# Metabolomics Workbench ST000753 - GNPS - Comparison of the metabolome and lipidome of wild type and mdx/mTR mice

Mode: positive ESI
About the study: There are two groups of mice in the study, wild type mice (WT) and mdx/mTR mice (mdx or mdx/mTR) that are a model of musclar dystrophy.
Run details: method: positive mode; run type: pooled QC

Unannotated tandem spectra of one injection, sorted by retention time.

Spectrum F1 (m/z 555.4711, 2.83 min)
372.102/100;356.071/62;371.102/44;555.470/37;355.071/27;538.151/17;223.064/17;282.053/15;281.048/13;224.065/12;267.999/12;266.998/11;520.139/8;207.031/7;208.031/5;298.085/5;59.063/5;297.085/4;446.117/3;430.089/3;342.019/3;73.048/2;537.424/2;341.012/1;429.077/1;504.123/1

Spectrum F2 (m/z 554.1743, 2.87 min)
371.101/100;355.070/73;554.177/30;223.063/29;281.051/22;266.999/18;537.148/14;207.032/9;297.081/8;519.139/7;341.020/4;445.120/3;429.090/2;73.048/2;503.105/2;315.091/1

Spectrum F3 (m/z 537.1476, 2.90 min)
371.103/100;355.070/74;266.997/26;281.052/21;223.064/20;537.149/9;207.031/9;403.215/7;429.084/5;297.088/4;445.116/4;104.106/3;73.048/3;477.243/3;519.147/3;477.255/2;341.015/2;147.068/2;269.142/2;369.932/2;285.023/2;280.181/2;225.045/1;149.041/1

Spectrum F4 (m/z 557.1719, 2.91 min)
374.099/100;373.096/60;557.174/55;358.068/55;372.100/48;540.257/39;357.068/37;356.069/27;540.150/20;371.100/15;224.064/14;223.064/13;268.996/12;283.046/12;225.061/12;522.139/12;284.050/11;282.053/11;355.070/9;269.996/7;226.061/7;267.999/7;266.999/7;281.052/6;208.031/5;207.035/4;484.196/4;159.081/4

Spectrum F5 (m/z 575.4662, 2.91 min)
575.467/100;557.465/21;433.153/13;279.159/13;280.161/6;447.353/5;539.458/4;335.175/4;206.090/3;149.027/3;539.419/3;291.235/3;475.404/2;321.028/2;387.378/2;147.116/2;149.017/2;461.347/2;205.087/2;433.341/2;265.213/2;150.026/2;59.065/2;521.453/1;515.334/1;403.362/1;279.111/1;433.320/1

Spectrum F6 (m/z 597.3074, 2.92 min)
597.307/100;59.063/10;562.486/4;579.489/3;281.246/3;455.133/2;544.477/1;561.490/1;579.517/1;299.253/1;497.380/1;580.503/1;317.261/1;263.229/1;317.275/1;556.330/1;579.430/1

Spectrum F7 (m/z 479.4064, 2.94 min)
88.112/100;89.116/27;461.408/6;88.077/5;89.072/4;419.247/2;149.024/2;391.297/2;59.065/1;167.990/1;392.293/1

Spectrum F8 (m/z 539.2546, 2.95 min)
539.259/100;357.067/33;373.099/30;159.079/15;184.072/12;371.093/11;355.075/10;521.384/9;281.049/8;372.102/7;266.995/6;175.016/6;268.989/5;522.422/5;483.196/5;223.062/4;231.072/4;355.048/4;207.035/4;107.048/3;479.265/3;298.086/3;131.082/3;521.144/3;104.110/3;225.064/3;283.062/3;483.178/3

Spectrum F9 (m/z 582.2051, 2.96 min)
582.204/100;371.101/18;355.079/10;565.450/3;301.139/2;524.383/2;326.978/1

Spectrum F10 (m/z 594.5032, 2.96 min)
559.471/100;577.484/60;594.505/35;541.461/15;523.440/9;391.356/8;279.234/6;405.371/4;425.338/4;575.643/4;429.386/2;411.331/2;463.365/2;461.369/2;403.359/2;576.481/1;562.390/1;513.469/1;477.374/1;477.400/1;293.236/1;293.248/1;449.376/1;447.358/1;541.499/1;184.073/1;223.173/1;577.263/1

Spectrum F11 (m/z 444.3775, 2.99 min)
444.377/100;59.062/24;409.363/18;426.386/9;381.386/9;427.376/7;427.248/7;185.120/7;427.341/6;363.314/5;345.366/5;427.397/5;408.389/5;377.317/4;367.328/4;391.372/4;363.283/3;317.290/3;395.305/3;345.270/3;345.299/3;281.250/2;149.126/2;395.326/2;363.378/2;81.069/2;181.169/2;297.239/2

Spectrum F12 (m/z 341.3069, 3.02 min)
341.304/100;59.063/63;281.246/24;278.905/16;281.261/12;130.936/8;229.042/7;91.057/7;133.105/5;323.247/4;229.160/4;165.071/3;81.070/2

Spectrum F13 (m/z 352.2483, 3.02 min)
352.252/100;74.098/100;149.023/10;335.248/8;335.301/5;317.283/5;133.064/3

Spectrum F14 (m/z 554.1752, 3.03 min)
371.100/100;355.069/62;554.172/34;223.063/22;281.050/17;266.998/13;537.151/10;207.032/7;519.142/5;297.080/4;341.017/3;429.092/2;445.120/2;503.112/2;73.048/1

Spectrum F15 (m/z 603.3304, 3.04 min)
323.278/100;545.289/31;59.064/24;571.432/20;543.353/16;435.180/13;543.217/11;543.384/11;321.270/11;585.482/9;435.145/8;228.997/7;195.121/7;585.197/6;567.409/6;219.165/5;213.080/5;435.161/5;321.252/4

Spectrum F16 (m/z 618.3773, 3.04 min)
618.375/100;88.113/23;337.230/17;338.244/9;455.330/6;119.088/4;427.292/3;229.001/2;339.237/2

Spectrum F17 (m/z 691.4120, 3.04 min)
413.266/100;691.418/44;301.141/33;631.345/1

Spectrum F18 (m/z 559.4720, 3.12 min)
559.469/100;541.476/3;523.447/2;499.294/2;285.217/2;541.441/2;265.216/2;59.062/2;411.319/2;524.481/1;389.332/1;500.314/1;542.399/1;417.367/1;499.158/1;499.210/1;277.211/1;461.333/1;217.186/1;523.364/1;542.192/1;513.453/1;461.357/1;425.334/1;542.421/1;541.509/1;281.155/1

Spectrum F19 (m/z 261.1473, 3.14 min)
201.064/100;158.999/89;98.981/79;220.053/78;200.016/75;99.979/53;261.145/29;244.103/14

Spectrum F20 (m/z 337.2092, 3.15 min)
59.062/100;337.213/96;279.096/9;201.043/5;58.893/3;319.294/3;151.090/3;116.076/2;95.097/2;159.102/1;59.088/1

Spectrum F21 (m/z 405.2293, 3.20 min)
323.225/100;405.229/36;364.255/14;345.214/4;341.247/4;382.275/3;387.367/2;387.349/2;345.232/2;305.270/2;364.279/2;293.241/1;263.274/1;95.087/1;59.063/1

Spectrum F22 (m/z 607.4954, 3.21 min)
607.492/100;323.227/82;301.142/34;329.238/22;572.472/5;329.259/4;487.229/3;341.239/3;431.402/3;59.063/2;605.526/2;431.380/2;547.306/2;431.416/2;165.091/2;590.467/1;589.442/1;571.427/1;589.475/1;547.256/1

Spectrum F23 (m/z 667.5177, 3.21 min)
667.517/100;309.210/15;607.497/14;323.226/14;383.250/3;365.238/1;665.395/1;301.136/1

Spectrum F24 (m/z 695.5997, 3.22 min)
351.308/100;695.596/40;580.539/24;635.453/8;59.062/2;355.216/2;350.312/2;635.389/1;329.247/1

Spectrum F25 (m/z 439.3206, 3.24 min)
439.319/100;338.199/52;372.299/13;422.279/11;379.231/10;422.343/8;339.192/7;381.181/6;356.208/5;398.285/5;404.326/4;379.341/4;404.353/3;398.309/3;336.179/3;422.372/2;421.264/2;421.372/2;169.017/2;59.066/2;133.101/2;109.098/1;59.060/1;421.357/1;404.365/1;403.372/1;398.238/1;169.025/1

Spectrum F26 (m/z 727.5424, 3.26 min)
667.517/100;607.499/21;443.270/19;323.221/17;309.210/9;383.253/8;413.277/5;443.339/3;337.127/3;598.321/2;301.139/2;449.297/2;683.380/2;683.417/2;641.389/2;337.244/2;335.122/2;607.467/2;709.457/1;391.284/1;667.407/1;667.458/1;627.459/1;449.368/1;421.208/1;383.300/1

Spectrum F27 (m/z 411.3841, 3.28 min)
329.239/100;411.386/96;393.371/67;394.289/24;379.314/24;351.313/23;333.282/22;181.090/16;59.062/16;165.161/16;149.023/11;137.097/11;361.314/6;209.132/4;88.117/3

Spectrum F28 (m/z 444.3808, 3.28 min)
444.379/100;59.063/30;324.228/14;427.385/8;384.250/7;409.376/6;395.318/6;323.233/4;381.359/4;335.282/3;409.323/3;427.351/3;391.362/3;427.268/2;391.348/2;363.291/2;315.246/2;185.111/2;363.321/2;323.221/2;310.232/2;427.287/1;395.285/1;211.205/1;123.116/1;185.126/1;239.248/1;221.104/1

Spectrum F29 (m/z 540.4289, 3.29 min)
540.427/100;523.408/67;505.424/28;253.107/26;487.428/20;505.080/19;489.057/17;523.113/15;400.982/15;189.093/13;415.029/13;191.104/12;165.090/12;505.400/12;523.087/9;482.241/8;523.470/7;235.092/7;211.095/7;251.201/7;496.313/7;523.336/6;505.366/6;341.002/5;209.113/5;522.463/5;496.302/5;400.964/4

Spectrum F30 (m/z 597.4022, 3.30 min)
219.173/100;562.490/30;319.224/8;579.498/7;580.504/6;544.475/5;580.363/5;281.246/4;526.455/4;301.214/3;580.390/3;524.317/2;413.272/2;317.276/2;537.184/1;263.240/1;163.110/1;561.496/1;580.528/1;317.260/1;203.141/1;508.455/1;580.486/1;401.329/1;195.101/1

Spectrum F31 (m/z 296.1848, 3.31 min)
149.023/100;279.161/25;205.085/21;121.030/3

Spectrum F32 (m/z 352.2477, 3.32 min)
74.098/100;352.248/65;335.241/12;149.017/10;334.320/9;279.085/8;59.063/7;317.182/6;279.095/3

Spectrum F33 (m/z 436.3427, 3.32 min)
436.341/100;391.289/33;149.022/30;418.367/8;167.031/7;419.341/6;419.367/6;279.165/5;217.053/5;261.156/4;377.143/4;383.327/4;261.045/3;355.317/3;401.335/3;88.111/3;377.108/2;377.130/2;395.094/1;419.318/1;401.352/1;71.090/1;269.239/1

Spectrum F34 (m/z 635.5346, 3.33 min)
635.529/100;618.427/11;355.209/10;59.063/9;591.209/2;414.271/2;287.207/1;184.078/1;618.505/1

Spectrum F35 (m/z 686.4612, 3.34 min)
391.282/100;279.159/33;149.022/25;686.463/13;205.084/8;167.034/7;261.145/3;113.132/2;408.303/2;296.290/2;296.187/1

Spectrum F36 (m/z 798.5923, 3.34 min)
391.284/100;149.023/13;279.159/8;167.033/4;408.305/3;261.146/3;408.325/2;113.131/1;413.262/1;780.533/1;184.074/1

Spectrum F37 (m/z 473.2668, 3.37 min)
473.264/100;413.262/26;59.063/18;414.266/7;301.144/3;88.113/2;313.278/1;231.010/1;352.993/1;455.340/1;438.362/1;413.315/1;353.236/1;301.120/1;88.121/1;424.355/1;420.393/1;415.278/1;179.074/1;324.256/1;414.289/1

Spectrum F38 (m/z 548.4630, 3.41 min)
531.275/100;531.444/45;251.203/18;119.085/18;279.230/13;489.244/5;513.429/4;531.488/4;249.197/4;317.108/4;123.119/4;411.171/3;495.412/3;133.065/3;493.427/3;397.194/3;263.136/2;263.121/2;530.477/2;135.116/2;495.440/2;488.260/2;419.310/2;397.225/2;217.194/2;209.151/2;137.132/2;243.106/2

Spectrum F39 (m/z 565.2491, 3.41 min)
565.248/100;509.183/23;223.051/8;279.112/7;453.126/6;271.204/3;335.172/3;356.073/3;504.969/2;241.061/2;175.010/2;159.078/2;453.107/2;397.074/1;215.152/1;548.280/1;57.071/1;548.322/1;147.114/1;321.026/1;169.089/1;377.107/1

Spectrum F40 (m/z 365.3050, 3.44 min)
365.305/100;320.292/44;333.271/24;333.288/24;149.025/10;273.258/9;242.968/5;347.289/4;347.347/4;324.244/3;179.102/3;304.946/3;133.102/2;109.104/2;161.132/2;348.303/2;323.236/2;98.975/2;107.087/1;348.259/1;347.325/1;305.286/1;203.132/1;203.049/1;59.062/1

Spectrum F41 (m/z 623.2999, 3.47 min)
623.301/100;59.063/5;233.076/2;563.213/1;606.390/1;413.257/1;481.204/1;177.124/1;606.508/1;605.209/1;588.526/1;563.063/1;517.135/1;605.405/1

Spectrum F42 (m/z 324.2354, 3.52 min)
324.234/100;264.268/39;294.278/16;112.075/16;146.063/11;149.023/6;279.160/6;123.117/3;205.085/3;69.072/2;266.283/2;242.247/1;307.181/1;95.087/1;86.097/1;179.179/1;109.100/1;289.167/1;186.094/1;81.071/1;262.251/1;83.086/1

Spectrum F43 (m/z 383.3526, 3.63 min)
301.139/100;109.101/54;365.337/18;127.111/9;239.237/7;157.098/5;81.069/5;366.337/5;67.057/5;323.230/4;247.241/4;323.220/3;95.083/3;163.144/3;107.083/3

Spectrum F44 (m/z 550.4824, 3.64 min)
533.460/100;550.477/77;490.262/36;515.449/26;515.196/25;517.129/16;497.444/12;533.159/10;489.247/10;533.369/9;318.112/8;533.282/7;506.405/6;515.179/5;184.074/5;490.233/5;357.064/5;177.112/5;272.115/5;425.149/5;419.373/5;133.097/5;145.098/4;371.292/4;533.496/4;533.342/4;532.478/4;509.207/4

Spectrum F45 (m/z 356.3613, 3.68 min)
339.333/100;59.062/29;298.305/7;304.311/5;242.249/5;298.317/4;249.187/4;339.295/4;322.321/4;88.117/3;97.105/3;303.302/3;311.302/3;253.143/3;338.355/3;111.119/3;135.116/2;307.266/2;127.113/2;69.070/2;98.103/2;121.105/2;95.085/2;280.160/2;88.079/2;256.154/2;255.093/2;83.087/2

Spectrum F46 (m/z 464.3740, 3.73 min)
464.371/100;74.097/52;447.287/36;423.323/28;447.379/9;447.416/5;446.395/4;429.354/3;423.299/3;343.012/3;429.380/3;165.091/3;181.027/2;447.107/2;446.363/2;429.078/2;377.224/2;88.113/2;149.022/2;147.061/2;223.058/1;223.165/1;73.875/1;431.109/1

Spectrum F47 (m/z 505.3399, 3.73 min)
505.342/100;115.088/17;496.878/15;470.341/14;488.265/11;487.433/11;59.065/11;149.020/10;373.329/10;301.147/9;487.406/8;423.323/8;341.341/7;177.107/7;470.361/5;429.381/5;187.152/3;331.211/2;133.062/1

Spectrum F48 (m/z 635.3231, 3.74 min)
635.329/100;579.265/22;523.202/18;467.139/9;618.425/8;219.174/8;361.085/4;163.112/4;241.195/3;223.051/2;59.064/2;271.202/2;577.359/2;411.061/2;575.274/2;515.301/2;618.460/1;292.227/1;215.141/1;444.329/1;281.055/1;523.239/1;467.162/1;417.150/1;133.087/1;279.111/1

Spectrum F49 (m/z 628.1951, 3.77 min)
371.101/100;355.070/84;628.195/72;445.119/32;223.062/25;341.017/17;281.050/17;429.087/16;266.998/15;593.157/9;297.081/8;611.167/7;207.031/5;241.074/4;389.111/3;73.048/2;149.043/1;577.124/1

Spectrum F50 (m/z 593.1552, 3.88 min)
355.070/100;267.003/13;221.083/12;281.054/11;593.158/7;400.990/6;415.028/6;577.097/5;371.101/5;489.061/3;207.034/2;489.044/2;326.968/1;281.079/1;577.146/1;413.271/1

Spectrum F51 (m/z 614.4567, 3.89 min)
614.463/100;177.092/21;281.246/10;579.123/10;597.514/9;415.042/8;597.422/7;415.229/7;336.127/7;374.096/6;317.272/6;579.509/5;578.431/5;299.255/4;439.339/4;341.022/4;356.066/3;373.104/3;355.082/3;459.017/3;597.472/3;355.069/3;341.188/3;563.056/3;335.122/3;489.055/3;371.091/3;263.237/2
